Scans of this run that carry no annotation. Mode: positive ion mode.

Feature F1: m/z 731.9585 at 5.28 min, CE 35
89.060 -> 999; 133.086 -> 592; 87.044 -> 379; 569.038 -> 198; 98.066 -> 180; 97.032 -> 167; 144.071 -> 166; 154.113 -> 162; 110.098 -> 161; 115.943 -> 160; 494.805 -> 157; 304.181 -> 156

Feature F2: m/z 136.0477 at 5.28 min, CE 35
136.050 -> 999; 91.054 -> 343; 117.119 -> 274

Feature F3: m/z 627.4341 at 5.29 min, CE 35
89.059 -> 999; 133.085 -> 786; 211.780 -> 592; 346.924 -> 587; 541.072 -> 571; 461.410 -> 559; 389.233 -> 558; 121.145 -> 554; 136.145 -> 548; 81.060 -> 539; 89.062 -> 519; 99.988 -> 484

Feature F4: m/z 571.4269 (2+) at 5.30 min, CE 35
133.085 -> 999; 173.459 -> 770; 177.111 -> 392; 221.137 -> 240; 428.260 -> 187; 585.278 -> 160; 893.146 -> 157; 951.103 -> 156; 945.053 -> 150; 117.091 -> 143; 238.370 -> 127; 229.652 -> 126; 189.748 -> 123; 160.754 -> 122; 197.357 -> 113; 124.647 -> 109; 111.281 -> 107; 128.174 -> 102

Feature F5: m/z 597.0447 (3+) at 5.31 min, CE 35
579.480 -> 999; 173.461 -> 661; 147.358 -> 567; 177.112 -> 483; 147.349 -> 474; 147.366 -> 415; 1775.452 -> 384; 580.487 -> 365; 147.375 -> 362; 147.341 -> 348; 937.624 -> 329; 813.026 -> 297; 669.962 -> 296; 918.502 -> 292; 726.764 -> 285; 559.639 -> 283; 147.574 -> 276; 305.820 -> 274

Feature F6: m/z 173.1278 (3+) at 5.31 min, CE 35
173.128 -> 999; 110.096 -> 391; 156.101 -> 189; 138.091 -> 186; 93.069 -> 153; 155.117 -> 139; 95.085 -> 61; 74.509 -> 51; 497.343 -> 47; 394.165 -> 45; 295.735 -> 44; 123.502 -> 44; 96.086 -> 44; 198.704 -> 43; 91.741 -> 43; 106.561 -> 42; 81.055 -> 40; 88.801 -> 33

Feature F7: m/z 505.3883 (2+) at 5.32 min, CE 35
133.085 -> 999; 173.456 -> 653; 173.465 -> 639; 362.221 -> 505; 177.111 -> 470; 221.137 -> 425; 362.722 -> 240; 591.358 -> 169; 374.182 -> 156; 207.084 -> 145; 241.485 -> 144; 269.704 -> 143; 573.123 -> 141; 286.063 -> 140; 187.204 -> 139; 215.122 -> 135; 168.527 -> 124; 187.886 -> 123

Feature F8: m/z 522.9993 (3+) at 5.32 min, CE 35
173.459 -> 999; 133.085 -> 350; 221.137 -> 171; 550.263 -> 123; 177.111 -> 114; 673.524 -> 113; 141.060 -> 108; 289.871 -> 106; 315.561 -> 101; 178.115 -> 98; 507.119 -> 97; 263.250 -> 84; 148.591 -> 78; 134.130 -> 78; 132.682 -> 74

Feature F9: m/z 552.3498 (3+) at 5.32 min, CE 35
535.455 -> 999; 177.111 -> 569; 147.361 -> 446; 147.352 -> 356; 229.651 -> 290; 173.464 -> 287; 615.207 -> 286; 147.369 -> 284; 454.300 -> 281; 792.701 -> 277; 221.137 -> 276; 1116.288 -> 270; 497.050 -> 265; 1150.846 -> 257; 290.363 -> 257; 147.343 -> 246; 423.452 -> 244; 1545.587 -> 234

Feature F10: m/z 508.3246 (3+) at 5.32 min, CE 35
173.459 -> 999; 133.085 -> 528; 491.430 -> 472; 177.111 -> 435; 431.694 -> 135; 410.392 -> 121; 406.305 -> 117; 448.199 -> 115; 477.619 -> 110; 630.366 -> 110; 221.138 -> 109; 297.203 -> 109; 175.894 -> 102; 238.943 -> 100; 263.024 -> 96; 171.869 -> 92; 156.503 -> 86; 174.149 -> 84

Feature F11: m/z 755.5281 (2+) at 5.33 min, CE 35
173.458 -> 999; 133.085 -> 299; 177.111 -> 182; 1290.253 -> 142; 313.310 -> 136; 1321.032 -> 116; 613.310 -> 114; 466.250 -> 114; 787.015 -> 112; 309.688 -> 108; 470.283 -> 105; 243.522 -> 97; 512.893 -> 94; 610.598 -> 93; 175.893 -> 87; 150.911 -> 84; 149.446 -> 79; 150.623 -> 78

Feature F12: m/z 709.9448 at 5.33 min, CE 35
89.060 -> 999; 133.086 -> 773; 87.044 -> 321; 664.457 -> 315; 496.269 -> 264; 177.112 -> 260; 221.139 -> 166; 320.671 -> 147; 627.843 -> 145; 339.382 -> 132; 410.175 -> 132; 85.035 -> 131; 274.073 -> 131; 448.138 -> 125; 566.234 -> 124

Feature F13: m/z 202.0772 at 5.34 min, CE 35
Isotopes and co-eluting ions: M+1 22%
202.077 -> 999; 70.027 -> 32; 134.087 -> 30; 70.942 -> 29; 111.890 -> 26

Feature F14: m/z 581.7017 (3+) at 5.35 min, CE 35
173.463 -> 999; 537.533 -> 264; 177.112 -> 262; 199.124 -> 220; 173.454 -> 178; 1745.168 -> 177; 282.278 -> 176; 961.086 -> 166; 273.045 -> 164; 1129.276 -> 164; 807.221 -> 160; 630.819 -> 158; 163.882 -> 141; 271.542 -> 136; 250.588 -> 123; 178.440 -> 118; 142.765 -> 95

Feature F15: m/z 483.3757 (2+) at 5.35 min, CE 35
120.080 -> 999; 133.085 -> 720; 177.111 -> 434; 283.174 -> 420; 147.356 -> 414; 173.461 -> 402; 676.192 -> 378; 147.367 -> 368; 662.589 -> 288; 952.218 -> 282; 395.216 -> 275; 147.347 -> 254; 200.652 -> 253; 307.515 -> 250; 921.875 -> 246; 368.852 -> 245; 182.080 -> 232; 318.873 -> 232

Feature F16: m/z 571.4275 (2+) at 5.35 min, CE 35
133.085 -> 999; 173.465 -> 766; 173.455 -> 644; 177.111 -> 473; 221.138 -> 255; 563.921 -> 190; 428.761 -> 161; 951.509 -> 138; 1014.233 -> 138; 292.372 -> 130; 303.753 -> 122; 362.169 -> 119; 184.837 -> 118; 271.801 -> 117; 157.126 -> 115; 517.735 -> 112; 212.151 -> 110; 199.124 -> 110

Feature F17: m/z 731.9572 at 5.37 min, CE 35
89.060 -> 999; 133.086 -> 426; 177.112 -> 202; 290.022 -> 146; 612.143 -> 144; 87.044 -> 140; 566.596 -> 135; 564.501 -> 130; 692.849 -> 128; 556.574 -> 118; 521.878 -> 110; 170.072 -> 109; 92.050 -> 105

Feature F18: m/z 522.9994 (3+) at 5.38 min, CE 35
173.457 -> 999; 133.085 -> 541; 173.466 -> 428; 177.111 -> 397; 1380.450 -> 187; 221.136 -> 170; 983.047 -> 162; 837.991 -> 160; 324.795 -> 155; 471.524 -> 152; 308.709 -> 151; 485.039 -> 151; 350.790 -> 143; 218.274 -> 139; 369.812 -> 138; 132.233 -> 134; 206.135 -> 130; 193.332 -> 129

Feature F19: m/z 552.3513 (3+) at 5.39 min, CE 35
535.455 -> 999; 177.112 -> 494; 173.458 -> 319; 199.125 -> 308; 1204.504 -> 253; 309.191 -> 252; 1109.139 -> 247; 1329.222 -> 233; 1003.524 -> 230; 423.203 -> 230; 173.465 -> 219; 526.478 -> 217; 898.756 -> 210; 851.300 -> 206; 179.892 -> 185; 254.758 -> 185; 242.467 -> 183; 371.367 -> 182

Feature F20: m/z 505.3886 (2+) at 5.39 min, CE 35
133.085 -> 999; 173.456 -> 594; 177.111 -> 385; 173.467 -> 256; 362.222 -> 206; 265.162 -> 170; 362.725 -> 148; 677.394 -> 145; 863.415 -> 142; 747.791 -> 140; 607.677 -> 135; 342.107 -> 133; 241.520 -> 131; 194.333 -> 129; 701.983 -> 127; 142.561 -> 120; 187.597 -> 112; 122.382 -> 98

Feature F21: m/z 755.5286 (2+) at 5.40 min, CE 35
173.456 -> 999; 173.465 -> 795; 133.085 -> 367; 230.403 -> 232; 349.206 -> 207; 233.745 -> 207; 332.914 -> 206; 254.340 -> 194; 263.631 -> 192; 340.817 -> 182; 249.989 -> 168; 212.556 -> 163; 208.713 -> 163; 139.981 -> 155; 228.198 -> 154; 161.208 -> 152; 146.661 -> 129; 129.155 -> 116

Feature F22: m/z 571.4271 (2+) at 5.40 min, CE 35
173.464 -> 999; 133.085 -> 629; 173.455 -> 596; 489.571 -> 190; 241.595 -> 184; 328.989 -> 183; 689.504 -> 179; 397.167 -> 179; 206.945 -> 171; 750.177 -> 171; 203.578 -> 170; 1131.232 -> 170; 798.212 -> 169; 134.088 -> 164; 711.066 -> 155; 133.515 -> 143; 204.758 -> 138; 170.048 -> 135

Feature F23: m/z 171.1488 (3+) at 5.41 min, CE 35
173.458 -> 999; 173.128 -> 923; 173.077 -> 419; 110.096 -> 364; 174.871 -> 359; 181.462 -> 339; 89.237 -> 335; 487.485 -> 320; 269.082 -> 309; 290.468 -> 309; 145.679 -> 305; 136.719 -> 301; 202.289 -> 300; 231.368 -> 299; 77.597 -> 291; 97.994 -> 288; 113.177 -> 286; 154.352 -> 284

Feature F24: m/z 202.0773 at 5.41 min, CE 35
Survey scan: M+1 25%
202.077 -> 999; 62.942 -> 34; 126.015 -> 31

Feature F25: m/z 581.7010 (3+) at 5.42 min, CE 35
173.460 -> 999; 537.533 -> 128; 177.111 -> 128; 199.125 -> 105; 851.032 -> 94; 1717.311 -> 85; 554.345 -> 76; 669.425 -> 74; 311.671 -> 74; 260.858 -> 74; 299.705 -> 72; 494.812 -> 72; 297.058 -> 71; 387.478 -> 70; 411.938 -> 68; 191.471 -> 67; 142.036 -> 64; 182.439 -> 60

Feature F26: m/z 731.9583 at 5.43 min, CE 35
89.060 -> 999; 133.086 -> 531; 177.112 -> 219; 87.044 -> 214; 167.182 -> 198; 177.907 -> 145; 314.963 -> 135; 115.932 -> 125

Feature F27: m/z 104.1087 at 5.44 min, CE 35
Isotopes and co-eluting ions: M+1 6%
104.106 -> 999; 60.080 -> 476; 58.065 -> 158; 59.073 -> 32

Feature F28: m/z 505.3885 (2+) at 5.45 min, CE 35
133.085 -> 999; 173.464 -> 827; 177.111 -> 478; 173.455 -> 358; 221.137 -> 247; 362.222 -> 240; 816.640 -> 142; 199.124 -> 140; 373.675 -> 127; 934.246 -> 127; 716.133 -> 121; 403.003 -> 118; 503.309 -> 116; 244.793 -> 115; 510.426 -> 114; 323.012 -> 109; 383.199 -> 104; 315.242 -> 102

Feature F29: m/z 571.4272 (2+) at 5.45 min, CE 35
133.085 -> 999; 173.464 -> 930; 173.455 -> 535; 177.111 -> 372; 563.917 -> 266; 134.089 -> 186; 1048.782 -> 185; 542.266 -> 180; 563.415 -> 177; 379.054 -> 174; 1107.215 -> 173; 469.396 -> 167; 583.819 -> 166; 221.137 -> 160; 480.783 -> 155; 386.344 -> 150; 142.172 -> 143; 373.477 -> 143

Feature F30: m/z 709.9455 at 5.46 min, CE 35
89.060 -> 999; 133.086 -> 822; 87.044 -> 277; 664.456 -> 226; 177.112 -> 225; 496.269 -> 145; 206.969 -> 142; 144.973 -> 130; 260.171 -> 129; 539.214 -> 128; 174.131 -> 118; 349.424 -> 118; 139.980 -> 111; 133.914 -> 104

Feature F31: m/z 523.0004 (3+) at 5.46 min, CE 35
173.459 -> 999; 133.085 -> 508; 177.111 -> 231; 1547.341 -> 137; 335.739 -> 130; 632.481 -> 122; 187.818 -> 99; 140.699 -> 86; 142.366 -> 79

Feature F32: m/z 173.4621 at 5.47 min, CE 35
72.080 -> 999; 156.138 -> 727; 57.070 -> 582; 140.985 -> 487; 55.989 -> 472

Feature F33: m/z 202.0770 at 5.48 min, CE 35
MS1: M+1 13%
202.077 -> 999; 173.462 -> 68; 147.364 -> 63; 147.353 -> 56; 147.373 -> 54; 147.344 -> 42; 153.101 -> 37; 62.140 -> 32; 102.426 -> 32

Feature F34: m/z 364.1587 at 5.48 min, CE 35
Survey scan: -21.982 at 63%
364.159 -> 999; 112.079 -> 64; 282.964 -> 61; 344.284 -> 59; 139.145 -> 59

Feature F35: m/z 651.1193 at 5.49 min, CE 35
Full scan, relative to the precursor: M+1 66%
89.059 -> 999; 133.085 -> 787; 87.044 -> 366; 525.332 -> 346; 177.112 -> 340; 144.044 -> 305; 100.068 -> 304

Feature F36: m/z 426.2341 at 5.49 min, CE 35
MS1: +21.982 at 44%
70.065 -> 999; 296.122 -> 313; 381.211 -> 267; 183.148 -> 246

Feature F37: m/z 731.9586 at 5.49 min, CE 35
89.060 -> 999; 133.086 -> 720; 87.044 -> 240; 177.113 -> 181; 643.930 -> 108; 311.678 -> 96; 98.017 -> 95; 223.033 -> 95; 124.120 -> 90; 134.012 -> 90; 88.019 -> 79

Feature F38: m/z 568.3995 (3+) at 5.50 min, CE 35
173.463 -> 999; 551.448 -> 310; 177.111 -> 231; 173.453 -> 228; 385.515 -> 150; 362.439 -> 146; 802.870 -> 139; 421.726 -> 136; 1264.609 -> 128; 252.252 -> 127; 1097.077 -> 124; 182.465 -> 115; 212.881 -> 112; 212.978 -> 110; 146.430 -> 97; 182.455 -> 96

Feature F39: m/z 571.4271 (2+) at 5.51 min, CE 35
133.085 -> 999; 173.456 -> 816; 173.466 -> 500; 177.111 -> 305; 221.137 -> 245; 582.535 -> 196; 687.692 -> 170; 221.640 -> 166; 726.629 -> 159; 386.370 -> 152; 1014.716 -> 147; 592.356 -> 147; 636.384 -> 145; 341.340 -> 136; 188.883 -> 135; 199.844 -> 130; 178.517 -> 128; 169.435 -> 124

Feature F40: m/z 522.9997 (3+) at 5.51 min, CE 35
133.085 -> 999; 173.463 -> 340; 221.137 -> 291; 1109.507 -> 271; 584.659 -> 269; 201.135 -> 250; 319.595 -> 248; 177.112 -> 222; 445.086 -> 205; 260.405 -> 200; 195.763 -> 179; 147.681 -> 172; 153.992 -> 158; 132.507 -> 155; 133.535 -> 149

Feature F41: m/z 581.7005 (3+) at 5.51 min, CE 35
173.460 -> 999; 147.353 -> 825; 147.362 -> 696; 537.534 -> 654; 147.344 -> 605; 147.371 -> 516; 199.124 -> 509; 1494.844 -> 507; 282.278 -> 503; 205.021 -> 487; 1101.243 -> 473; 443.855 -> 462; 634.088 -> 458; 1731.155 -> 452; 221.138 -> 436; 234.526 -> 420; 237.448 -> 416; 147.336 -> 406

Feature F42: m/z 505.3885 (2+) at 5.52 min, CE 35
173.458 -> 999; 133.085 -> 770; 177.111 -> 349; 173.468 -> 293; 362.222 -> 267; 173.449 -> 197; 221.137 -> 180; 974.907 -> 160; 479.618 -> 152; 547.331 -> 151; 798.914 -> 150; 124.080 -> 145; 213.847 -> 127; 220.421 -> 124; 175.470 -> 124; 149.872 -> 119; 217.266 -> 119; 152.869 -> 110

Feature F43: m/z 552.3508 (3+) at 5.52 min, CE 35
173.461 -> 999; 535.455 -> 363; 177.111 -> 201; 822.297 -> 118; 283.174 -> 105; 958.770 -> 95; 626.477 -> 93; 756.093 -> 91; 836.636 -> 88; 168.638 -> 85; 185.152 -> 85; 136.638 -> 84; 646.046 -> 83; 250.376 -> 81; 561.776 -> 78; 160.560 -> 72; 139.845 -> 67; 162.708 -> 65

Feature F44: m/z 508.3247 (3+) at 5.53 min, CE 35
173.462 -> 999; 491.429 -> 879; 133.085 -> 832; 177.112 -> 507; 221.137 -> 329; 173.451 -> 306; 917.261 -> 201; 688.917 -> 182; 958.409 -> 180; 484.977 -> 180; 637.139 -> 180; 712.323 -> 174; 408.561 -> 171; 1173.157 -> 167; 173.501 -> 162; 344.420 -> 157; 835.950 -> 156; 210.821 -> 152

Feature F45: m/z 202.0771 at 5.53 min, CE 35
202.077 -> 999; 108.942 -> 33; 122.052 -> 31; 90.922 -> 31; 53.032 -> 31

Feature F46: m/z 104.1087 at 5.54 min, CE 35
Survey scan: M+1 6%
104.106 -> 999; 60.080 -> 515; 58.065 -> 134; 59.073 -> 37

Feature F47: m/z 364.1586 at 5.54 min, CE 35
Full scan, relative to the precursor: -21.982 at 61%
173.463 -> 999; 364.158 -> 780; 173.454 -> 177; 342.649 -> 97; 107.079 -> 90; 76.600 -> 86; 77.286 -> 85; 79.223 -> 85; 158.543 -> 84; 118.442 -> 83; 90.394 -> 80; 62.368 -> 79; 84.339 -> 73

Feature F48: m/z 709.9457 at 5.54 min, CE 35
89.060 -> 999; 133.086 -> 769; 177.113 -> 421; 664.459 -> 345; 496.271 -> 274; 87.044 -> 226; 383.144 -> 187; 608.396 -> 185; 361.927 -> 132; 153.881 -> 130; 411.158 -> 129; 151.827 -> 128; 170.919 -> 122; 561.626 -> 122; 120.012 -> 121; 310.346 -> 121; 403.810 -> 117; 129.086 -> 117

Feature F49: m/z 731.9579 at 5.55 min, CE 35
133.086 -> 999; 89.060 -> 956; 87.044 -> 601; 177.112 -> 451; 280.297 -> 244; 356.980 -> 242; 622.199 -> 238; 221.138 -> 238; 556.693 -> 215; 85.993 -> 202; 426.414 -> 201

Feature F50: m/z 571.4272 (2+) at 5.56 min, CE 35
173.462 -> 999; 133.085 -> 704; 177.111 -> 305; 563.416 -> 209; 905.694 -> 156; 672.992 -> 126; 926.139 -> 120; 450.827 -> 118; 961.338 -> 116; 341.339 -> 113; 436.714 -> 107; 608.682 -> 107; 428.759 -> 106; 160.847 -> 83; 124.446 -> 76; 152.091 -> 75; 108.111 -> 67

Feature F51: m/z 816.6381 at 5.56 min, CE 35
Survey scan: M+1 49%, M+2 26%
133.085 -> 999; 89.059 -> 794; 800.620 -> 790; 741.541 -> 598; 494.552 -> 597; 323.674 -> 551; 412.408 -> 545; 485.469 -> 539; 258.310 -> 524; 800.166 -> 514; 369.442 -> 502; 482.239 -> 499; 678.821 -> 499; 282.979 -> 484; 184.108 -> 479; 303.843 -> 467; 272.045 -> 457; 234.209 -> 452

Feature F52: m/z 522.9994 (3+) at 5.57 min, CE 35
173.465 -> 999; 173.455 -> 656; 133.085 -> 653; 177.111 -> 394; 957.112 -> 214; 1144.167 -> 208; 465.238 -> 204; 281.431 -> 198; 408.786 -> 191; 1220.262 -> 190; 257.367 -> 190; 348.011 -> 179; 192.190 -> 166; 256.365 -> 158; 210.139 -> 155; 140.599 -> 146; 137.396 -> 144; 163.570 -> 143

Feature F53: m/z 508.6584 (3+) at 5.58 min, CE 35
173.462 -> 999; 133.085 -> 571; 491.430 -> 516; 177.112 -> 262; 239.148 -> 153; 911.901 -> 143; 1170.788 -> 134; 1159.783 -> 133; 776.300 -> 126; 909.186 -> 125; 337.190 -> 120; 240.648 -> 111; 280.549 -> 104; 183.893 -> 104; 182.111 -> 103; 133.080 -> 98; 133.288 -> 95; 141.534 -> 88

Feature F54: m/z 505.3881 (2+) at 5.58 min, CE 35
133.085 -> 999; 173.461 -> 910; 177.111 -> 576; 221.137 -> 230; 547.327 -> 208; 362.222 -> 203; 652.404 -> 202; 650.779 -> 165; 232.122 -> 164; 173.450 -> 159; 155.035 -> 148; 233.564 -> 145; 370.738 -> 143; 356.275 -> 139; 319.967 -> 136; 270.705 -> 129; 184.584 -> 123; 173.287 -> 123

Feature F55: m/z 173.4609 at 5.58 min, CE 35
72.080 -> 999; 173.465 -> 918; 156.138 -> 795; 69.680 -> 512; 103.394 -> 483; 81.131 -> 483; 70.223 -> 479; 77.542 -> 475; 171.591 -> 473; 77.310 -> 450; 53.162 -> 434; 121.583 -> 425; 65.682 -> 422; 84.564 -> 412

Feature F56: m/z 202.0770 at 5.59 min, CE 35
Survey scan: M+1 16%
202.077 -> 999; 147.353 -> 70; 173.461 -> 68; 147.363 -> 49; 147.345 -> 42; 139.180 -> 42; 147.374 -> 41; 72.757 -> 37; 95.756 -> 33; 54.802 -> 31; 132.613 -> 30; 57.451 -> 30; 62.659 -> 29; 145.386 -> 29

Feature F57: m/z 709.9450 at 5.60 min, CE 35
89.060 -> 999; 133.086 -> 522; 664.461 -> 291; 177.113 -> 263; 221.139 -> 257; 87.044 -> 234; 496.271 -> 222; 131.070 -> 171; 199.125 -> 159; 440.209 -> 132; 336.770 -> 121; 117.091 -> 114; 271.034 -> 106; 432.256 -> 100; 231.929 -> 100; 511.583 -> 100; 353.669 -> 98; 209.133 -> 92

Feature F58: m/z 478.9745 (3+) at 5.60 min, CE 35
173.461 -> 999; 133.085 -> 243; 910.470 -> 102; 1051.721 -> 101; 382.514 -> 100; 324.209 -> 96; 340.713 -> 96; 174.055 -> 84; 157.414 -> 72; 167.177 -> 71; 128.450 -> 69; 141.145 -> 63; 140.512 -> 60

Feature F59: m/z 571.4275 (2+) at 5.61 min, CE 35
133.085 -> 999; 173.465 -> 734; 173.455 -> 711; 177.111 -> 636; 563.419 -> 229; 858.819 -> 218; 861.676 -> 216; 221.138 -> 203; 538.888 -> 200; 223.740 -> 181; 186.937 -> 173; 259.647 -> 170; 295.738 -> 168; 202.154 -> 163; 133.090 -> 159; 117.090 -> 157; 182.724 -> 156; 130.417 -> 145

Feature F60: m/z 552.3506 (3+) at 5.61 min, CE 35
173.465 -> 999; 173.455 -> 738; 535.454 -> 639; 177.111 -> 416; 199.124 -> 346; 221.138 -> 276; 1060.654 -> 175; 1567.559 -> 173; 1112.996 -> 172; 868.157 -> 162; 233.433 -> 161; 1650.339 -> 160; 265.164 -> 156; 1199.233 -> 152; 261.118 -> 150; 235.480 -> 150; 1197.359 -> 145; 320.995 -> 132

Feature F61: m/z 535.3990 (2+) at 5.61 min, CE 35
133.085 -> 999; 147.354 -> 611; 177.111 -> 478; 147.363 -> 420; 482.592 -> 413; 173.462 -> 390; 147.373 -> 360; 147.383 -> 345; 1000.772 -> 332; 147.343 -> 329; 211.754 -> 310; 130.010 -> 293; 341.137 -> 289; 169.853 -> 286; 173.455 -> 283; 379.815 -> 283; 147.333 -> 281; 269.816 -> 265

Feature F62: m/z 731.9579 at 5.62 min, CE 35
89.060 -> 999; 133.086 -> 699; 87.044 -> 321; 177.112 -> 203; 580.953 -> 158; 146.933 -> 142; 463.342 -> 142; 581.283 -> 138; 613.775 -> 134; 478.476 -> 131; 631.370 -> 125; 617.870 -> 122

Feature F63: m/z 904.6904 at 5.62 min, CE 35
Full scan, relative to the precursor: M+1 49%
888.667 -> 999; 709.715 -> 874; 133.085 -> 795; 526.732 -> 754; 288.902 -> 751; 406.438 -> 703; 365.142 -> 649; 146.170 -> 649; 212.753 -> 594; 247.205 -> 582; 191.996 -> 531; 124.156 -> 478; 117.939 -> 442; 93.890 -> 335

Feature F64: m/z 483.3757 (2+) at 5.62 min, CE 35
173.455 -> 999; 173.465 -> 927; 133.085 -> 836; 283.174 -> 314; 221.137 -> 303; 799.789 -> 218; 965.848 -> 218; 223.152 -> 208; 574.177 -> 202; 642.442 -> 192; 433.788 -> 185; 281.505 -> 182; 185.603 -> 181; 185.878 -> 168; 168.694 -> 167; 156.674 -> 164; 151.209 -> 163; 165.711 -> 162

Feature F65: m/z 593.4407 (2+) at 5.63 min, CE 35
173.460 -> 999; 833.051 -> 150; 133.085 -> 142; 349.047 -> 125; 238.644 -> 123; 702.512 -> 120; 852.435 -> 118; 298.545 -> 113; 245.049 -> 111; 189.286 -> 111; 138.636 -> 108; 179.448 -> 93; 173.170 -> 90; 119.758 -> 74; 110.298 -> 57

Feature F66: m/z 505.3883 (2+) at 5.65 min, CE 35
133.085 -> 999; 173.457 -> 857; 173.466 -> 448; 221.138 -> 404; 177.111 -> 352; 362.220 -> 317; 547.330 -> 180; 430.529 -> 164; 454.636 -> 163; 565.327 -> 160; 951.812 -> 160; 593.183 -> 149; 459.280 -> 147; 433.114 -> 142; 286.876 -> 141; 305.366 -> 137; 384.969 -> 136; 475.028 -> 134

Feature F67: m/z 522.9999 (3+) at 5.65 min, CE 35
173.462 -> 999; 133.085 -> 478; 177.111 -> 291; 173.453 -> 126; 788.608 -> 115; 352.115 -> 92; 199.125 -> 91; 717.275 -> 87; 253.995 -> 87; 242.760 -> 86; 481.604 -> 84; 225.021 -> 82; 143.248 -> 73; 173.359 -> 70; 147.509 -> 69; 171.689 -> 65; 144.664 -> 62

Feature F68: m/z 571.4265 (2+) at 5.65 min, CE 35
173.461 -> 999; 133.085 -> 810; 177.111 -> 623; 638.400 -> 294; 552.194 -> 270; 178.114 -> 262; 134.088 -> 255; 219.924 -> 244; 188.745 -> 231; 151.992 -> 226; 185.458 -> 207; 197.217 -> 198; 188.225 -> 193; 157.844 -> 181; 155.662 -> 178; 113.726 -> 170

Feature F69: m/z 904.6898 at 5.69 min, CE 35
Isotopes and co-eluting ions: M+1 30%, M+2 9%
133.085 -> 999; 155.806 -> 523; 389.796 -> 515; 314.136 -> 491; 525.479 -> 467; 399.069 -> 459; 467.201 -> 456; 129.172 -> 431; 146.056 -> 333; 122.009 -> 306; 113.999 -> 303; 114.973 -> 301; 113.943 -> 269

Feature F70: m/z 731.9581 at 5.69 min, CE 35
89.060 -> 999; 133.086 -> 531; 177.112 -> 205; 87.044 -> 196; 682.877 -> 117; 722.663 -> 113; 464.442 -> 112; 199.125 -> 111; 221.139 -> 110; 477.421 -> 104; 290.940 -> 103; 87.891 -> 92

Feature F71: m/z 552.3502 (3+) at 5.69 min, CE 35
173.457 -> 999; 535.455 -> 574; 177.111 -> 309; 173.466 -> 304; 221.136 -> 190; 471.469 -> 156; 480.546 -> 153; 751.561 -> 143; 151.199 -> 141; 392.764 -> 138; 180.967 -> 125; 152.974 -> 120; 246.861 -> 118; 181.069 -> 117; 162.694 -> 115

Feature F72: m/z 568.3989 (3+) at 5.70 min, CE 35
173.463 -> 999; 551.450 -> 360; 177.111 -> 208; 173.453 -> 187; 505.076 -> 104; 1398.391 -> 100; 1136.503 -> 99; 549.122 -> 97; 951.245 -> 97; 909.163 -> 96; 248.686 -> 95; 550.035 -> 90; 162.405 -> 90; 709.581 -> 89; 344.486 -> 88; 276.785 -> 88; 192.098 -> 86; 776.453 -> 85

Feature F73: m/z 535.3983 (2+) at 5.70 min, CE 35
133.085 -> 999; 147.357 -> 611; 147.366 -> 434; 503.881 -> 381; 173.464 -> 379; 489.804 -> 378; 173.457 -> 375; 272.357 -> 362; 221.138 -> 350; 207.033 -> 320; 147.375 -> 317; 186.814 -> 315; 341.826 -> 315; 147.320 -> 293; 147.348 -> 290; 336.772 -> 279; 148.373 -> 241; 150.547 -> 241

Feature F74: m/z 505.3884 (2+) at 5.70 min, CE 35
133.085 -> 999; 173.464 -> 880; 177.111 -> 699; 173.455 -> 561; 362.221 -> 357; 199.124 -> 325; 221.137 -> 257; 591.354 -> 242; 547.332 -> 194; 353.217 -> 191; 197.002 -> 183; 752.472 -> 180; 503.305 -> 175; 265.163 -> 170; 285.785 -> 166; 281.604 -> 163; 689.930 -> 163; 889.615 -> 162

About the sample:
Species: Homo sapiens
Acquired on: Obitrap ID-X Tribrid
Sample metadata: decomposition stage: Skeletonised; material: tibial bone; method: HILIC, positive ESI, metabolomics; time: 872 days post-mortem; clinical group: deceased body donor
Title: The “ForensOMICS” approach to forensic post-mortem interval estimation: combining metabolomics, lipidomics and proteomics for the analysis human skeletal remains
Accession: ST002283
